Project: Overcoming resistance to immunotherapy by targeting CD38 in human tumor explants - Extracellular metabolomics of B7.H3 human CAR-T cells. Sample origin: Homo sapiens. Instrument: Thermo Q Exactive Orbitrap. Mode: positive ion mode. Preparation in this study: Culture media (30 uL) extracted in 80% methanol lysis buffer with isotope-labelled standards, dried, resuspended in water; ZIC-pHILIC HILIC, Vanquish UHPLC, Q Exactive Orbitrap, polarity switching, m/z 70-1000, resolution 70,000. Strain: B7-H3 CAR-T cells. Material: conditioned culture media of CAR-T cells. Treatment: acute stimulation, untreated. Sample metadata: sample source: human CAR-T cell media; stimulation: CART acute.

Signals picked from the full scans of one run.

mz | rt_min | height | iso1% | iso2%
112.087 | 0.14 | 7.6e6 | 5 | -
112.087 | 0.75 | 1.3e7 | 6 | -
137.082 | 0.75 | 6.7e6 | - | -
140.082 | 0.75 | 5.4e6 | - | -
151.098 | 0.75 | 4.6e6 | - | -
122.071 | 0.75 | 4.2e6 | 6 | -
98.071 | 1.25 | 4.4e6 | 5 | -
112.087 | 1.39 | 9.7e6 | 6 | -
73.076 | 1.39 | 8.9e6 | - | -
98.071 | 1.39 | 8.3e6 | - | -
137.082 | 1.39 | 4.1e6 | - | -
140.082 | 1.39 | 4.0e6 | - | -
119.086 | 1.70 | 5.7e6 | - | -
415.212 | 1.74 | 7.1e7 | 26 | 4
432.238 | 1.74 | 3.3e7 | 27 | 4
393.286 | 1.74 | 6.7e6 | 23 | 3
119.086 | 1.78 | 7.2e6 | 9 | -
315.123 | 1.80 | 1.7e7 | 18 | 2
332.149 | 1.80 | 1.3e7 | 20 | 2
409.180 | 1.80 | 1.0e7 | 23 | 3
149.060 | 1.82 | 6.2e7 | 1 | -
150.063 | 1.82 | 6.2e6 | 4 | -
163.076 | 1.82 | 4.6e6 | 11 | 17
218.139 | 1.84 | 8.2e6 | 11 | -
112.087 | 1.84 | 8.0e6 | - | -
367.132 | 1.90 | 1.5e7 | 18 | 3
369.079 | 1.92 | 5.0e6 | 20 | -
114.037 | 1.95 | 7.5e7 | 8 | -
73.076 | 1.97 | 6.3e6 | - | -
112.087 | 1.97 | 5.5e6 | - | -
380.164 | 1.97 | 5.4e6 | - | -
438.169 | 1.97 | 4.5e6 | - | -
98.071 | 1.97 | 4.3e6 | - | -
91.054 | 1.99 | 1.5e7 | 8 | -
686.231 | 1.99 | 4.4e6 | 33 | -
520.334 | 1.99 | 4.2e6 | 23 | -
494.142 | 1.99 | 4.0e6 | 25 | -
335.106 | 2.01 | 1.9e9 | 17 | 4
160.043 | 2.01 | 1.4e9 | 6 | 4
176.071 | 2.01 | 7.1e8 | 11 | -
357.088 | 2.01 | 2.5e8 | 17 | 4
114.037 | 2.01 | 1.2e8 | 5 | 5
691.186 | 2.01 | 6.9e7 | 38 | 14
373.062 | 2.01 | 3.3e7 | 17 | 8
189.069 | 2.01 | 2.2e7 | 11 | 5
353.136 | 2.01 | 1.7e7 | 9 | -
307.111 | 2.03 | 3.6e7 | 16 | 8
161.042 | 2.03 | 1.0e7 | - | -
142.032 | 2.03 | 9.1e6 | 14 | -
476.307 | 2.03 | 6.0e6 | 25 | -
432.280 | 2.05 | 9.1e6 | 26 | -
643.226 | 2.09 | 4.6e6 | 44 | 14
309.127 | 2.11 | 2.9e8 | 15 | 4
388.254 | 2.11 | 1.5e7 | 19 | 4
351.101 | 2.11 | 4.8e6 | - | -
228.159 | 2.13 | 8.2e7 | 13 | 1
331.109 | 2.13 | 9.6e6 | 18 | -
344.228 | 2.14 | 2.4e7 | 15 | -
427.153 | 2.14 | 1.7e7 | 22 | 4
327.201 | 2.14 | 4.5e6 | - | -
198.113 | 2.16 | 6.6e6 | 12 | -
300.202 | 2.18 | 2.4e7 | 12 | 13
283.175 | 2.18 | 1.5e7 | 14 | -
250.107 | 2.18 | 5.9e6 | 13 | -
190.119 | 2.18 | 4.7e6 | - | -
197.129 | 2.18 | 4.4e6 | 14 | -
352.133 | 2.20 | 2.0e8 | 17 | 4
192.160 | 2.20 | 5.3e7 | 9 | -
180.102 | 2.20 | 5.0e7 | 10 | -
528.181 | 2.20 | 3.1e7 | 29 | 4
239.149 | 2.20 | 2.8e7 | 10 | 3
216.123 | 2.20 | 1.6e7 | 12 | -
353.118 | 2.20 | 1.2e7 | 10 | 5
256.175 | 2.20 | 7.0e6 | 10 | -
374.115 | 2.20 | 6.2e6 | 17 | -
227.103 | 2.20 | 5.6e6 | 8 | -
454.111 | 2.22 | 9.1e6 | 24 | 7
550.163 | 2.22 | 6.6e6 | 36 | 6
240.123 | 2.22 | 6.4e6 | 14 | -
239.066 | 2.30 | 4.9e7 | 11 | 1
212.095 | 2.30 | 1.8e7 | - | -
515.170 | 2.30 | 8.1e6 | 26 | 4
169.134 | 2.32 | 3.2e7 | - | -
167.082 | 2.32 | 2.6e7 | - | -
184.061 | 2.32 | 9.3e6 | 9 | -
160.076 | 2.34 | 8.0e6 | - | -
139.123 | 2.36 | 2.0e7 | 8 | -
195.123 | 2.36 | 1.9e7 | 9 | -
112.087 | 2.36 | 6.6e6 | - | -
171.113 | 2.36 | 4.6e6 | - | -
137.082 | 2.36 | 4.6e6 | - | -
160.043 | 2.38 | 2.1e7 | - | -
213.087 | 2.38 | 7.6e6 | 19 | -
114.091 | 2.41 | 8.3e6 | 7 | -
178.086 | 2.43 | 1.0e7 | 11 | -
214.108 | 2.43 | 8.1e6 | 11 | -
169.134 | 2.45 | 7.7e7 | 10 | -
167.082 | 2.47 | 8.1e7 | 8 | 1
160.076 | 2.47 | 5.8e7 | 11 | 1
112.087 | 2.51 | 1.2e7 | - | -
